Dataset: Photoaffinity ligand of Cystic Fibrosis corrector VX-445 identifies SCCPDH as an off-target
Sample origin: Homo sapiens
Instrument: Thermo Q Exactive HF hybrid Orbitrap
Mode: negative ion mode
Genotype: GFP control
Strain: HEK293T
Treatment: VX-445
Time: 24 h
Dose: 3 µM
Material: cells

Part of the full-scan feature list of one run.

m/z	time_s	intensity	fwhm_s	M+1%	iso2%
234.761	1	1.3e5	1	-	-
230.766	1	1.3e5	1	-	-
236.759	1	3.6e4	2	-	-
224.909	1	6.5e4	3	-	-
100.905	1	5.8e4	3	-	-
100.904	1	4.3e4	3	-	-
353.849	2	7.7e4	3	-	-
337.861	2	5.3e4	3	-	-
207.918	2	1.0e5	4	-	-
192.932	2	3.2e4	5	-	-
622.707	2	2.5e4	4	-	-
700.651	2	2.4e4	3	-	-
326.830	2	2.0e5	3	-	-
180.899	2	1.7e5	3	-	-
189.931	2	7.4e4	5	20	110
136.909	2	6.8e4	5	-	-
307.856	2	6.0e4	3	-	-
328.827	2	5.6e4	3	-	-
145.941	2	5.0e4	5	-	-
163.928	2	3.0e4	3	-	-
358.846	2	2.8e4	7	-	-
732.623	2	2.7e4	4	-	-
334.864	2	1.4e5	3	-	-
486.766	2	1.0e5	8	-	-
554.719	2	7.8e4	3	-	-
335.862	2	7.6e4	3	-	-
192.928	2	7.5e4	1	-	-
147.941	2	3.9e4	5	-	-
586.691	2	3.6e4	5	-	-
316.801	2	2.9e4	4	-	-
310.860	2	2.6e4	4	-	-
144.943	3	1.0e5	4	-	-
308.864	3	6.8e4	3	-	-
480.794	3	4.8e4	3	50	-
628.720	3	4.3e4	3	27	-
340.854	3	4.1e4	3	-	-
83.025	3	3.6e4	1	-	-
476.776	3	3.5e4	6	-	-
92.920	3	2.4e4	5	-	-
192.928	4	6.8e4	71	-	-
134.865	4	1.3e5	5	-	-
106.041	6	1.0e5	1	-	-
106.041	9	1.2e5	2	-	-
106.041	13	1.1e5	2	-	-
164.836	21	4.2e4	58	-	-
106.041	23	1.3e5	1	-	-
162.839	23	1.3e5	60	-	-
160.841	25	1.4e5	59	-	-
106.041	25	1.7e5	1	-	-
106.041	27	1.7e5	1	-	-
106.041	30	9.8e4	2	-	-
117.928	34	3.1e4	69	-	-
173.926	34	2.8e4	53	-	-
388.842	36	2.3e4	70	-	-
106.041	38	1.6e5	2	-	-
106.041	41	1.8e5	2	-	-
106.041	49	1.1e5	1	-	-
115.920	50	4.9e4	65	-	-
106.041	52	1.4e5	1	-	-
106.041	56	9.4e4	1	-	-
106.041	61	7.8e4	2	-	-
106.041	65	8.5e4	1	-	-
106.040	70	1.7e5	1	-	-
490.281	71	2.2e4	6	-	-
485.069	71	1.1e5	3	-	-
489.278	71	7.3e4	6	-	-
365.024	71	2.7e4	18	-	-
603.115	71	2.3e4	4	-	-
596.228	72	1.6e5	4	32	-
473.283	72	7.2e4	4	32	-
331.044	72	3.9e4	3	-	-
589.063	72	3.8e4	4	31	-
825.110	72	2.6e4	4	41	-
376.052	72	6.3e4	3	20	-
403.066	72	5.7e4	4	-	-
165.040	72	4.5e4	4	-	-
330.046	72	3.9e4	4	-	-
313.079	72	2.5e4	4	-	-
321.211	72	2.3e4	4	-	-
421.227	72	6.4e4	4	-	-
250.145	72	2.4e4	3	-	-
465.304	72	2.2e4	3	-	-
98.949	73	4.6e4	4	-	-
239.060	73	4.5e4	4	-	-
297.243	73	4.1e4	4	-	-
195.003	73	2.5e4	2	-	-
293.180	73	1.6e5	2	14	-
553.251	73	4.9e4	6	-	-
223.028	73	2.8e4	5	-	-
565.287	73	2.2e4	6	-	-
106.041	73	2.2e5	2	-	-
337.029	73	3.5e4	20	-	-
208.098	73	3.2e4	5	-	-
581.283	73	2.4e4	5	-	-
167.836	74	8.8e4	11	-	-
323.172	74	4.2e4	4	-	-
155.143	74	3.4e4	4	-	-
269.212	74	2.8e4	4	-	-
142.992	74	2.8e4	23	-	-
369.301	74	2.3e4	4	-	-
457.318	74	2.1e4	4	-	-
309.175	74	7.1e4	4	-	-
169.833	74	7.1e4	10	-	-
239.129	74	5.8e4	5	-	-
279.164	74	5.5e4	4	-	-
201.802	74	4.2e4	7	-	-
337.206	74	3.2e4	4	-	-
249.150	74	2.5e4	5	-	-
299.259	74	2.2e4	4	-	-
311.223	74	2.1e4	4	-	-
247.044	74	3.2e4	5	-	-
195.139	74	2.3e4	4	-	-
371.244	74	2.1e4	3	-	-
479.214	74	6.6e4	6	-	-
255.197	74	4.2e4	4	-	-
293.050	74	2.8e4	4	-	-
295.155	74	2.8e4	7	-	-
327.180	75	9.4e4	5	-	-
417.211	75	8.5e4	5	29	-
171.831	75	3.0e4	4	-	-
488.023	75	2.2e4	3	-	-
257.819	75	1.1e5	7	-	-
207.139	75	4.6e4	4	-	-
281.176	75	3.9e4	4	-	-
474.007	75	2.1e4	3	-	-
283.080	75	5.1e4	4	-	-
595.298	75	3.0e4	6	-	-
283.192	75	2.9e4	3	-	-
223.134	75	2.6e4	3	-	-
486.026	75	2.1e4	1	-	-
294.179	75	2.1e4	3	-	-
451.182	76	3.6e4	6	-	-
243.196	76	3.5e4	4	-	-
313.239	76	3.4e4	5	-	-
271.228	76	2.7e4	4	-	-
230.986	76	2.6e4	6	-	-
477.198	76	2.3e4	6	-	-
525.256	76	2.3e4	6	-	-
435.187	76	1.9e5	5	-	-
463.219	76	1.4e5	6	24	-
537.256	76	9.9e4	6	25	-
253.144	76	6.9e4	4	-	-
521.261	76	6.6e4	6	29	-
465.198	76	4.3e4	5	-	-
353.201	76	4.1e4	4	-	-
259.816	76	4.0e4	7	-	-
285.207	76	3.8e4	5	-	-
423.187	76	3.7e4	7	-	-
193.086	76	3.7e4	5	-	-
491.214	76	3.4e4	7	-	-
519.245	76	2.5e4	5	-	-
565.251	76	2.4e4	5	-	-
387.166	76	2.3e4	9	-	-
255.822	76	1.1e5	7	-	-
213.149	76	6.5e4	4	-	-
435.224	76	5.2e4	4	-	-
449.203	76	4.5e4	7	-	-
451.219	76	3.6e4	6	-	-
509.260	76	3.5e4	6	-	-
475.219	76	3.3e4	7	-	-
270.171	76	3.0e4	3	-	-
547.021	76	2.7e4	17	-	-
327.254	76	2.6e4	4	-	-
461.203	76	2.4e4	9	-	-
345.119	76	2.4e4	4	-	-
535.240	76	2.3e4	7	-	-
579.303	76	2.2e4	5	-	-
227.165	76	2.2e4	4	-	-
199.805	76	1.9e5	9	-	-
419.192	76	1.1e5	9	22	-
391.161	76	8.4e4	6	22	-
257.176	76	3.9e4	5	-	-
469.029	76	3.8e4	42	-	-
343.213	76	3.6e4	5	-	-
601.324	76	3.0e4	5	-	-
134.894	76	2.9e4	11	-	-
437.203	76	2.9e4	7	-	-
269.176	76	2.9e4	4	-	-
209.154	76	2.8e4	4	-	-
255.160	76	2.6e4	5	-	-
445.208	76	2.5e4	5	-	-
472.010	76	2.2e4	4	-	-
389.182	77	7.6e4	7	23	-
405.177	77	3.5e4	7	-	-
267.160	77	2.9e4	4	-	-
229.181	77	2.7e4	4	-	-
193.815	77	2.1e4	8	-	-
138.019	77	1.7e5	4	-	-
100.933	77	1.4e5	52	-	-
447.224	77	8.4e4	5	-	-
241.144	77	6.1e4	8	-	-
239.092	77	5.5e4	7	-	-
199.134	77	4.2e4	5	-	-
436.191	77	4.0e4	4	-	-
271.192	77	3.8e4	6	-	-
611.293	77	3.6e4	6	46	-
431.192	77	3.0e4	6	-	-
357.192	77	2.4e4	6	-	-
283.119	77	2.3e4	4	-	-
685.330	77	2.2e4	5	-	-
